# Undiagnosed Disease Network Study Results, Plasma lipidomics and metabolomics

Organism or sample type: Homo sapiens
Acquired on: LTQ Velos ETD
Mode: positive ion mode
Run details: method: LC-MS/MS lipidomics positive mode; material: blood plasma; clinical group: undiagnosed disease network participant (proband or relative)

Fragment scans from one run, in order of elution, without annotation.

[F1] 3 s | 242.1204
major: m/z 224.0835,225.2135
moderate: m/z 182.0644,200.9223,200.0405,164.1767,206.0992,185.0710,154.0554,196.0883,208.8369
minor: m/z 156.0049,197.2537,177.0292,147.9686

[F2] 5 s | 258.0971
major: m/z 241.0326,98.9605,240.1072
moderate: m/z 186.0093,216.8934,195.8734,239.2201,168.0926,163.1113,223.2470,154.0359,151.9477
minor: m/z 198.0852,215.1493,172.0685,107.0871,209.1427,117.9842,188.1739,134.1583,146.0690

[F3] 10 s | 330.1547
major: m/z 207.0770
moderate: m/z 186.0366,313.1513,145.0636
minor: m/z 270.2230,122.9345,271.3284,198.0647,186.9991,312.1656

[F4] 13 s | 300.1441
major: m/z 283.1691,282.2645
moderate: m/z 254.2965,168.0879
minor: m/z 194.0970,136.9993,270.2459,213.9333,240.1927,223.2510,229.2016,135.9427

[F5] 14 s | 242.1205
major: m/z 224.1712,225.2568
moderate: m/z 200.9075,106.1172,123.0851,183.0300,214.0525,142.1323,196.0489,137.8910
minor: m/z 169.1451,184.1793,180.1251,199.8404,114.1381,128.1247

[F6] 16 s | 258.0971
major: m/z 240.2065,241.1076,98.9711
moderate: m/z 215.1948,179.0533,216.7827,201.1716,95.1337,210.9116,222.9891,185.8730,177.2295,163.1451,212.1167,226.1319
minor: m/z 227.8777,195.2259

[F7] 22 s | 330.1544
major: m/z 207.1654,185.9988
moderate: m/z 271.9764,312.3519,313.2242,186.9538,258.2440,295.2459,169.0558
minor: m/z 269.2262,253.0668,145.0974,268.2856,136.9879,164.9736,285.2093,73.0940,287.2281

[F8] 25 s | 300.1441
major: m/z 283.1029,282.1992
moderate: m/z 255.2491,214.1613,240.1255,151.1040,247.1005,241.2211,237.2272,111.1285
minor: m/z 222.1866,256.3212,144.0178,264.0957,225.0724,236.1595,195.0499

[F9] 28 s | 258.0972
major: m/z 241.0261,98.9531,240.1422,216.8763
moderate: m/z 199.0501,223.0840,190.2353,200.1106,156.1877
minor: m/z 173.1003,118.0960,121.1384,212.0351,197.1681

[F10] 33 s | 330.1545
major: m/z 207.1720,186.0719
moderate: m/z 313.1048,145.0256,272.1642,312.0529,258.1228,295.3186
minor: m/z 270.1916,310.9892,259.1329,253.9818,244.8649,284.2690,197.2502,285.0977,283.1746,266.8853,297.3042,253.0583

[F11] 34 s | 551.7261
major: m/z 453.8802,533.1445
moderate: m/z 534.1553,491.3997,493.3511,327.3021,477.1734,535.3429,239.2456,495.3498,364.9790,516.4572,371.1199,404.1195,368.2340,492.2207,538.5956,240.1501,211.0351,225.2162,431.2149,420.1000,518.2582,519.3528,329.1637,489.3689,463.2271,419.2613

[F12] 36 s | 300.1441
major: m/z 283.1862,282.2471
moderate: m/z 125.0578,200.0721,280.8940,113.0821
minor: m/z 222.2560,177.1259,152.1333,240.1623,127.9782,254.1129,150.1316,140.1120,93.0925,218.8541

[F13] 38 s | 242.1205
major: m/z 223.9541,225.0210,182.0447
moderate: m/z 201.0136,142.9944,154.1613,181.1314,200.0072,206.0848,106.0747,184.0721
minor: m/z 88.0895,150.0598,86.0145,142.1518,213.1042,127.0818

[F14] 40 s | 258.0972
major: m/z 241.0635,98.9464,240.1047
moderate: m/z 216.9681,151.0661,168.0531,123.0701,175.2151,216.1144,147.0522,213.0696,189.1234,139.0820,164.0733,198.0813
minor: m/z 83.1126,185.9539,93.0259,151.9589,227.9171,234.7549,214.0734,169.2077

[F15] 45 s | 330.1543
major: m/z 207.1523,186.0432
moderate: m/z 313.1080,312.1012,271.9576,284.2069
minor: m/z 169.0106,262.2944,270.2668,145.0494,123.0295,186.9921,254.9427,285.1095,250.0618,253.1321,153.1241

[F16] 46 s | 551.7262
major: m/z 534.0978,533.1835,239.2541,491.4088,495.2711,327.2271,543.1760
moderate: m/z 431.1121,121.0023,542.4396,337.1236,488.8629,377.0854,295.1355,535.0300,477.0882,471.7079,467.3145,463.2203,270.0931,516.3074,472.7897,436.9515,507.1093,474.8140,452.0838,255.1413,283.0828

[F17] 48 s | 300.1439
major: m/z 283.1960
moderate: m/z 282.0576
minor: m/z 241.2964,240.2038,242.1672,265.2902,67.0324,239.1952,227.2664,98.0978

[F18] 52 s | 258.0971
major: m/z 240.1418,241.1319,98.9917
moderate: m/z 185.9805,215.9814,222.1658,212.0849,138.1059,241.7631
minor: m/z 106.0703,111.0627,125.9997,141.0229,156.1569,205.0789

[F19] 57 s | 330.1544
major: m/z 207.0955,186.1232
moderate: m/z 312.2007,313.2885,272.2387
minor: m/z 288.1333,294.7693,188.0679,242.1503,270.2706,257.9474,170.1125,252.9690,187.1358,256.1624,268.2542,213.2305,245.0266,124.1267,311.2971

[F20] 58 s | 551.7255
major: m/z 453.7701,534.2686
moderate: m/z 533.0635,542.7247,491.2603,327.2257,431.2634,496.1705,492.1969,125.0516,252.7178,437.1506
minor: m/z 440.2128,195.0751,211.0221,388.9499,278.1856,121.9700,503.2653,494.9214,515.1265,463.0403,489.4158,239.2325,433.4689,454.8484,166.1845,546.2339

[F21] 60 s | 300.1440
major: m/z 300.1407
moderate: m/z 282.9922,282.1099
minor: m/z 168.0688,264.2571,245.0005,240.2986,200.2247,241.1826,226.1065,246.1708,265.0373,152.1256,105.0402,106.0851,228.2398,210.0797,155.1678,255.0695

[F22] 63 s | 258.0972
major: m/z 241.0268,98.9714,240.0268
moderate: m/z 212.0844,216.8355,186.0943,223.1541,106.0204,180.0977
minor: m/z 168.0734,201.1629,208.7626,109.1281

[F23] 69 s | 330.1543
major: m/z 330.1549,207.0582,186.0445
moderate: m/z 313.2087,312.2498,272.2622,252.2019
minor: m/z 295.1872,271.1621,253.0105,270.1827,145.1762,73.0655,207.8472,213.1229,284.3506

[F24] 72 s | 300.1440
major: m/z 283.1478,282.2239
moderate: m/z 240.2227,265.1906,256.0894,180.9587,268.2933
minor: m/z 190.9552,258.0729,181.9287,222.0320,251.7638,164.9761,128.0313,124.1655,234.2288,134.0604,194.0233,269.3046,136.9181,196.7664

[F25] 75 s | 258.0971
major: m/z 241.1436,99.0459,240.2242
moderate: m/z 216.9968,186.1350,171.9771,156.1562,151.9598,212.7835
minor: m/z 202.1962,230.2709,181.9657,153.0780,158.9823

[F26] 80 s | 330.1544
major: m/z 207.0322,185.9456
moderate: m/z 272.1514,313.1969,312.0216,145.0695
minor: m/z 267.0277,258.0530,253.9697,187.0678,136.9679,271.0428,175.1311

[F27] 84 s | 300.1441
major: m/z 282.1690,283.1922
moderate: m/z 281.2350,209.0336,168.0916,242.0609,264.1069,241.0816,254.1838,240.2694,226.2201,216.1132
minor: m/z 113.9579,269.1083,225.2613,258.0503,276.8684,214.9366

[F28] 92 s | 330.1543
major: m/z 207.1938,186.0520
moderate: m/z 272.2082,313.2258,145.0371,295.3351,312.1349,254.1085,289.0994
minor: m/z 269.2918,187.0848,270.0904,137.0807,267.1261,294.3428,230.0784,139.1260,113.0445,315.0868

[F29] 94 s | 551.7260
major: m/z 453.6894,533.3738
moderate: m/z 534.4104,137.0235,239.2809,542.8934,283.2576,493.2327,489.1699,477.2725,285.1189,408.1748,543.7423,535.2960,409.2913,359.3050,235.2523,337.2098,493.9015,376.9869,495.2643,327.3425,451.4095
minor: m/z 373.1048,491.4850,404.2647,431.2516,249.1956

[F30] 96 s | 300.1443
major: m/z 283.0811,282.1712
moderate: m/z 237.2437,258.2632,240.0946,114.0171,159.0843,265.2731,207.0632
minor: m/z 244.1521,208.0914,268.1965,106.1364,254.2693,168.0059,241.1402,266.3294,212.2165,180.9948,272.1983,201.9374,103.0636,227.1477

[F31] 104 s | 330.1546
major: m/z 207.0815,186.0847
moderate: m/z 313.0737,312.2873,272.1675,289.0002,257.9879,145.0920
minor: m/z 267.0170,100.9874,284.1340,294.2236,208.0700,169.0405,183.2098,269.1100,275.1233,124.1004,252.8537

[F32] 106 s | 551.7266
major: m/z 534.3856,533.2986,453.8806,495.3305,491.3395,327.1657,431.3257,493.1911,542.9893,378.3889,515.8380,239.1761,445.3103,509.7230,477.3727,391.9119,419.3359,521.1141
moderate: m/z 453.2192,471.8850,463.1606,530.9078,188.0594,506.2383,283.2766,251.2078,408.2767,211.1689

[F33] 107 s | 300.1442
major: m/z 283.0591,282.1481
moderate: m/z 265.2334,168.0092,164.8945,280.3371,268.1542,223.2216,254.2903,143.0671,258.9388,114.0976,283.6863
minor: m/z 128.0005,212.1759,222.1887,141.1457,192.0189,98.0329,130.1115,257.2567,271.1015,241.1738,226.1115,258.3189,236.0940,214.1670

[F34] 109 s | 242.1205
major: m/z 225.2161,224.1972,182.0947
moderate: m/z 183.1369,169.9925,106.9890,109.0461,189.0412,207.2181,111.0702,169.0455,158.0395,165.1091,223.1738
minor: m/z 80.9108,181.0243,200.9744,139.0493,105.9456,128.0883,180.1987

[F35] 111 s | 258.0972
major: m/z 240.0802,241.0783,98.9791
moderate: m/z 216.8907,158.1358,186.1136,199.0966,136.1084,213.9527,168.0101,176.9598,141.1764,110.0967,223.1810
minor: m/z 229.2494,249.9652,160.0377,216.1876,85.0375,222.0522,166.1404,147.0118

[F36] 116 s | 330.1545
major: m/z 207.0447,186.1291
moderate: m/z 313.2088,312.2793,272.2133,145.0788,181.0497,164.9338
minor: m/z 286.3179

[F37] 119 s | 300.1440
major: m/z 283.2334,282.2289
moderate: m/z 272.1178,168.1536,240.2080,258.1075,254.2260,153.1007,106.0540,265.1956,237.2902
minor: m/z 214.0886,165.0092,212.1982,162.9752,197.1852,111.0091,99.1113,200.1022,281.2463,148.0680,264.1837,210.2505,191.1890,238.1919,140.1246,81.0167

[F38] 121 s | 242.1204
major: m/z 224.0502,182.0932
moderate: m/z 225.2795,106.1381,200.2057,201.0676,152.0924,167.1085,206.1831,112.1103,215.0522
minor: m/z 121.0271,196.2275,183.2254,150.1248,167.9767,196.9553

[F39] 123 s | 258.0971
major: m/z 241.1734,239.9844
moderate: m/z 98.9279,212.1974,182.2112,186.0109,198.0084,180.2221
minor: m/z 116.0066,108.9809,169.0515,148.1627,131.1009,170.0580,122.1407,199.1022

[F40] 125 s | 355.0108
major: m/z 308.9507,336.9448,292.9301,294.9194
moderate: m/z 310.9865,247.0571
minor: m/z 296.0236,310.0361

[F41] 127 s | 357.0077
major: m/z 311.0437,338.9801,297.1155,295.1797
moderate: m/z 312.0768,296.3672,309.9703,313.0694,298.1604,247.1096
minor: m/z 338.0737,340.0504

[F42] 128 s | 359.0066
major: m/z 313.0912,299.0142,341.1524
moderate: m/z 297.0025,247.0563,315.0515,312.1878
minor: m/z 296.2278,314.0774,339.2275,342.0522,300.0699

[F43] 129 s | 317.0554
major: m/z 271.0197,299.0195,289.0404
moderate: m/z 272.0403
minor: m/z 299.9935,289.9914

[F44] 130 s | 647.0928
major: m/z 629.2507
moderate: m/z 597.2434,539.1092,615.2881
minor: m/z 331.0992,315.2154,601.0411

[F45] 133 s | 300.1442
major: m/z 300.1443
minor: m/z 271.1443

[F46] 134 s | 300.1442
major: m/z 256.0414,282.1301,283.1023
moderate: m/z 272.1479,274.2387,228.0225,289.9318,237.0530,239.8575,285.3404,169.1367,264.2084,255.2178,241.0948,162.0982,226.2576
minor: m/z 168.1544,134.9982,265.1259,156.0869,211.1534,227.1212,258.2856,212.0218,268.0746,169.9833,242.0607,216.0797

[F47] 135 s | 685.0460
major: m/z 640.9219
moderate: m/z 667.2214,653.1676,635.9653,586.5305,666.3309,428.9123,430.0091,284.1230,597.2900,368.9870
minor: m/z 315.1438,585.2950,668.1949,485.2430,583.1938,459.1501,567.3233,415.3097,371.2050,283.1198,649.4897,299.0404,655.1233,609.3487,635.2630,650.2246

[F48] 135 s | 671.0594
major: m/z 355.0109,671.0543
minor: m/z 631.0538,353.0246

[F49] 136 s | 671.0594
major: m/z 354.9166,653.1911,461.7408
moderate: m/z 613.1679,496.4607,572.9856,654.1876,662.4742,627.1920,571.2064,639.2515,622.3518,611.4131,635.2229,387.0243,355.9901,373.1775,581.2332,599.3860,466.1577,637.3140,650.6609,548.5760,626.2233,621.2832,384.0456,648.6003,652.4135

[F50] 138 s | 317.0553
major: m/z 299.2014,271.0265,289.1632
moderate: m/z 256.2151,200.1326,138.9984,282.1717,298.3213
minor: m/z 273.0859,270.1094,209.1810,198.8340,290.3357,281.1759,257.1667,188.0883,274.0883

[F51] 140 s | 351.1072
major: m/z 307.0218,192.0950,193.1009,211.1335,171.1203,210.1276,163.1166,217.0285,164.1220
moderate: m/z 263.0329,191.0886,194.1044,172.1219,235.0375,199.0868,267.1704,169.8011,165.1287,139.0493,174.9176,201.9656,101.9505,117.9301,245.3013,143.9848
